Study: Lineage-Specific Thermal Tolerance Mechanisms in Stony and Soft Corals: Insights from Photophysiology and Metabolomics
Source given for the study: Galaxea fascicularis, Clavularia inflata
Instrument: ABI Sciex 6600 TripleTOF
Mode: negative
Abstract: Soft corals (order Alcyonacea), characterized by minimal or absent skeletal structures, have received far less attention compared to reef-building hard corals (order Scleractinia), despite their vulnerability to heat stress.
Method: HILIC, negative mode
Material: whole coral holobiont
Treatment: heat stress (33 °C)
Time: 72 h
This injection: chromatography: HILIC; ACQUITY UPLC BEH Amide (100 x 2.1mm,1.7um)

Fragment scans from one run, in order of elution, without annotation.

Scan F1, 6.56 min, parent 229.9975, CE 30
61.9887:100 127.0535:64

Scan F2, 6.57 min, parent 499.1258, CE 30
499.1277:100 439.1062:21 439.0846:7 138.0223:2

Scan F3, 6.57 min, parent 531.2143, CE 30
466.2257:100 386.1706:91 131.0468:53 59.0174:38 513.2065:28 141.0108:15

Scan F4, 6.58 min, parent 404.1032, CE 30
61.9892:100

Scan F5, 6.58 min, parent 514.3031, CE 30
257.1627:100 59.0175:58 239.1604:35 61.9891:26 496.2849:17 470.2932:16 141.0183:9

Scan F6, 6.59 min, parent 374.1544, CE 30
241.1192:100 197.1271:30 241.1289:27 113.0318:18 130.0892:16 59.0165:10 61.9872:8 273.9964:6

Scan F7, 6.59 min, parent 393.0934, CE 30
171.0746:100 59.0145:87 120.0127:71 177.0198:69 177.0422:69 74.9899:45 128.0362:44 249.0485:41 61.9871:10

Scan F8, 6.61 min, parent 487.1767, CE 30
145.0620:100 443.2607:26 179.0547:14 452.2165:10 127.0523:9 221.0632:8 119.0344:7 89.0231:6 145.0143:6 457.2711:5

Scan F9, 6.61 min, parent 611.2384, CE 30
611.2408:100 581.2330:6 609.3166:1

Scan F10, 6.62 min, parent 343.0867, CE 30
284.0028:100

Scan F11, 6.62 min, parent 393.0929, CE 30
59.0143:100 74.9875:85 117.0065:35

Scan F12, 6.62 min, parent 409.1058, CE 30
335.0859:100

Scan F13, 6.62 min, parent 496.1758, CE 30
154.0609:100 466.2268:20 221.0643:18 89.0250:6

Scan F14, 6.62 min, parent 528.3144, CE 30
528.3139:100 484.3248:10 96.0116:9

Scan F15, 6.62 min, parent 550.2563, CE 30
550.2589:100 187.0788:9 506.2014:7 145.1280:4 520.2382:4

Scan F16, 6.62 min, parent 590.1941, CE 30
134.0495:100

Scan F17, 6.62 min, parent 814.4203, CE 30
814.3981:100 814.4645:55

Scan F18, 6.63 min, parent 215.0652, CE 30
72.0122:100

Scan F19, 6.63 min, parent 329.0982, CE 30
208.0214:100 248.9772:38 154.0589:37 150.0155:36 237.0448:34 210.0082:23 186.0496:22 185.0919:22 178.0180:21 136.0017:21

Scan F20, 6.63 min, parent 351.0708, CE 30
59.0126:100 218.0079:62 248.0026:33 168.0207:27

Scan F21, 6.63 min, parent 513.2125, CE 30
186.0419:100 208.0261:61 245.1084:28 513.2137:25 395.0737:24 253.0713:17 226.0179:16 178.0111:7 454.1379:6 253.0847:4

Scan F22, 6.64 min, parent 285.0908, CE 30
114.0166:100 113.0358:50

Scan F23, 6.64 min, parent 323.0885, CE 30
116.0190:100 59.0142:71

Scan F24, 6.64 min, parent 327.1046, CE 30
208.0211:100 265.1418:26 208.0322:23 186.0343:21 178.0119:17 96.9621:16 126.0601:14

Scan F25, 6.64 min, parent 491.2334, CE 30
186.0392:100 231.1016:43 461.2623:40 231.0878:14 60.9931:5

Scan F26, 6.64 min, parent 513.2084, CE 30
226.0295:100 395.0496:79 186.0362:73 208.0170:58

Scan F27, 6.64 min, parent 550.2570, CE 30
550.2622:100 550.2979:7

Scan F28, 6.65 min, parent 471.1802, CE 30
153.0809:100 59.0148:25

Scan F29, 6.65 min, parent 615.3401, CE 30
585.3350:100 571.3351:74 597.3278:38

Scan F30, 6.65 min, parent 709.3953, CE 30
679.3782:100 473.7051:70 691.3232:67 141.0159:38

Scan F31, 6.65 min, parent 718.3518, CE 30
718.3508:100 688.3506:9 272.9808:3

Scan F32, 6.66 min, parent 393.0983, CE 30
59.0146:100 171.0751:73 117.0067:60 74.9885:48 127.0821:42 171.0828:24 89.0086:18

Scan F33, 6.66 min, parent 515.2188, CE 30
515.2222:100 145.0627:18 481.1899:10 480.1777:10 127.0521:8 498.2035:3 369.1481:3 273.1153:2 238.0789:2

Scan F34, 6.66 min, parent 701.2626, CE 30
131.0490:100 220.0812:50 119.0371:48 160.0665:25 220.0705:14 202.0714:14 59.0121:7

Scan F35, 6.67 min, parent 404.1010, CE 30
61.9884:100 59.0159:1

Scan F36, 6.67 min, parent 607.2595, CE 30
265.1458:100 563.3068:51 220.0799:12

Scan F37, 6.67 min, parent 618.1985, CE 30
544.2990:100 574.0588:62 61.9885:41 61.9923:7

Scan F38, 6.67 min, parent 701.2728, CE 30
638.8331:100 131.0485:45 220.0814:44

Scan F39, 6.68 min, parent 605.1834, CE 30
220.0835:100 605.1870:75 517.2492:22 119.0395:21 61.9890:16 160.0647:16 440.9621:10 119.0311:5 345.1301:5 154.0478:3

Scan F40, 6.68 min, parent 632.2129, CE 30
61.9888:100 632.2207:19 220.0841:5

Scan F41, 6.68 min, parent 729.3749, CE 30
729.3723:100 711.3964:59 141.0147:12 711.2883:9

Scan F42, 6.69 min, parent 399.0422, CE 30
171.0060:100 61.9905:43 59.0150:41 241.0772:30 78.9586:21 318.8867:16 298.9681:16 272.8683:15 381.2581:13 174.9998:12

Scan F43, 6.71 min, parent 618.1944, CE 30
61.9884:100 618.2004:45 574.2797:16 600.2440:11 394.1271:10 141.0149:8 379.1865:7 223.1474:7 59.0141:6 224.1510:5

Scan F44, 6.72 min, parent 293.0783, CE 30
214.9171:100 164.0413:70 128.0386:63 236.1067:58 220.1427:56 221.1567:42 232.9351:33 116.9292:26 62.9896:26 61.9896:22

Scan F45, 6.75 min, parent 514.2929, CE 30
514.2994:100 257.1590:4 328.2387:4 61.9885:2 145.0969:2 202.0654:2 452.3219:1 410.9972:1 206.0505:1 128.0383:1

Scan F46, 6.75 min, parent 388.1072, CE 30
61.9892:100 370.0236:4 314.2228:3 265.9367:2 145.0973:2

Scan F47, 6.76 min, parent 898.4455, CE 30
898.4473:100 854.4410:5 141.0218:3 838.2664:2 707.8080:1 145.0623:1

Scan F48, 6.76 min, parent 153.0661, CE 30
108.0224:100

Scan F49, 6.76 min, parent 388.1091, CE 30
61.9884:100 197.1280:2 61.7969:1

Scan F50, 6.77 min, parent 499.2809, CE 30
439.1068:100

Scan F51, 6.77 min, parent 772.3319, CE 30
772.3389:100 754.3271:35 736.3105:2 451.2151:1 751.8995:1 597.2887:1

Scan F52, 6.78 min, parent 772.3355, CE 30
772.3384:100 754.3273:41 736.3148:3 451.2171:2 597.2849:1 469.2317:1 695.2841:1 769.8755:1

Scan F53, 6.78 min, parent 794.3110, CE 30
794.3204:100 598.7236:31 772.3449:20 696.6971:16 598.7476:15 696.6486:6 776.2979:4 96.9619:2 500.7565:2

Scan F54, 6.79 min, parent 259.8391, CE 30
179.8822:100 99.9274:4 115.9226:2

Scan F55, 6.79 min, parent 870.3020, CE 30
772.3359:100 870.3053:8 754.3429:5 754.3063:4 736.3093:1

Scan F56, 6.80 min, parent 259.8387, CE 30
179.8832:100 99.9250:3 115.9218:3

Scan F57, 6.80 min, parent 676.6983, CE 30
480.7806:100 578.7112:84 578.7628:23 478.7758:15 478.7559:10 480.8076:8

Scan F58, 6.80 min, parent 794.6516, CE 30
598.7290:100

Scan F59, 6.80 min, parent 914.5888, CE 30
718.6628:100 816.6073:34 718.7054:11 96.9593:4

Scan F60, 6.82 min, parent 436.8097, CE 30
316.8604:100 338.8408:88 218.8974:55 216.9097:41 238.8758:28 240.8797:25 314.8701:10 96.9600:9 336.8390:7 258.8761:7

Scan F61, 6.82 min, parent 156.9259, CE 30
59.0138:100 76.9698:72 156.9243:10 61.0183:9

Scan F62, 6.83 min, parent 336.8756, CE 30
96.9599:100 216.9077:54 238.8803:40 136.9454:19 238.8946:12 254.8617:10 258.9242:8 256.8705:8 254.8519:4 59.0139:3

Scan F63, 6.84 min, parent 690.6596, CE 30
494.7523:100 494.7295:38 494.7864:33 592.7242:27 592.6976:18 396.7752:7

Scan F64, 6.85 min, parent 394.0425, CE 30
96.9610:100 128.0337:34

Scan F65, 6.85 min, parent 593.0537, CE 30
495.0837:100 346.0698:40 380.0581:16 348.0835:15 314.1052:10 314.0912:7 296.0813:6 495.1336:5 239.0620:5 358.8259:5

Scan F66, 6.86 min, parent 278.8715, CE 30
260.8582:100 260.8800:7

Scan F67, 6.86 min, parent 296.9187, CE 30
96.9596:100 174.9352:46 260.9019:11 156.9217:8 278.8287:6 198.9535:5

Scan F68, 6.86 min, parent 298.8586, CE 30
280.8508:100 298.8584:6 78.9597:2

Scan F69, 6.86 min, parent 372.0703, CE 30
96.9576:100 96.9672:43

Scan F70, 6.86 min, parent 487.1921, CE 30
241.0848:100 487.1891:71 419.1908:66 228.0584:65 59.0164:58

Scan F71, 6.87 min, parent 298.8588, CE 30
280.8506:100 78.9602:2 96.9596:1

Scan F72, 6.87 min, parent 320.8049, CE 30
260.8582:100 260.8740:22 320.8096:7 96.9619:1

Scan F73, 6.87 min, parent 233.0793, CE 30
154.9493:100

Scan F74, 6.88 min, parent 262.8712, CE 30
160.9318:100

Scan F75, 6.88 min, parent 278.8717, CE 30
260.8612:100 78.9593:3 80.9609:1

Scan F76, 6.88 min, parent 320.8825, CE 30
260.8672:100 158.9300:7 96.9619:7 302.8519:4

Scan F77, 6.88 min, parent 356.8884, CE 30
96.9601:100 59.0157:51 280.0446:42 260.8568:21 260.8698:21 158.9242:12 260.8811:10 145.0374:8

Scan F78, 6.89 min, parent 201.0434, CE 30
59.0143:100

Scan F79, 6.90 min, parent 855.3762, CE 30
855.3625:100 855.3891:94 855.4244:75

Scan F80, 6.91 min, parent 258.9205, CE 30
214.9113:100 96.9593:75 59.0163:35 214.9263:22 198.9890:21

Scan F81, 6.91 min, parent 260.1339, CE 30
144.1133:100 131.0833:72 188.1138:57 260.1339:45 154.0980:26 145.0595:25 73.0405:24 146.0279:8

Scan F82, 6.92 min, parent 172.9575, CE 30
136.9371:100 154.9483:8 76.9705:8 116.9512:1

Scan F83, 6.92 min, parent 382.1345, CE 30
59.0147:100 119.0353:90 89.0251:65 61.9874:43

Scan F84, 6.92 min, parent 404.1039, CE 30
61.9899:100

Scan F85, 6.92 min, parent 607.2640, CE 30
265.1443:100 265.1574:32

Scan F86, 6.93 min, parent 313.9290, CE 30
61.9887:100

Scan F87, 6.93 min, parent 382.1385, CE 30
100.0399:100 119.0362:51 59.0141:36

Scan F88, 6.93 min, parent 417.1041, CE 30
59.0191:100 241.0827:67 72.9948:56 241.0652:22

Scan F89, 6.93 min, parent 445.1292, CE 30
61.9885:100 264.9237:30

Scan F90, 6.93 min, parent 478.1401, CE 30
61.9892:100 391.0573:2

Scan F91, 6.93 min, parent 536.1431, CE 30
61.9890:100 260.8736:38 238.8848:12

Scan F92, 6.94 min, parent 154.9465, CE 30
59.0149:100 76.9707:8 136.9486:3 136.9362:2

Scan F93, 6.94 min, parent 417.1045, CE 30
241.0759:100 72.9928:28 59.0168:25

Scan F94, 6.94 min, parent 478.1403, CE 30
61.9881:100

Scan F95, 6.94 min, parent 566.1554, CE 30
61.9878:100

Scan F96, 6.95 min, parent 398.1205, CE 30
61.9889:100

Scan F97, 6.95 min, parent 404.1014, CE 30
61.9882:100

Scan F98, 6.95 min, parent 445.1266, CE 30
61.9888:100 59.0170:9

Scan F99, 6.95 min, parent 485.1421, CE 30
402.8820:100 61.9861:59 384.9151:49

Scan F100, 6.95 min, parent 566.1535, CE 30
61.9886:100 179.0591:21
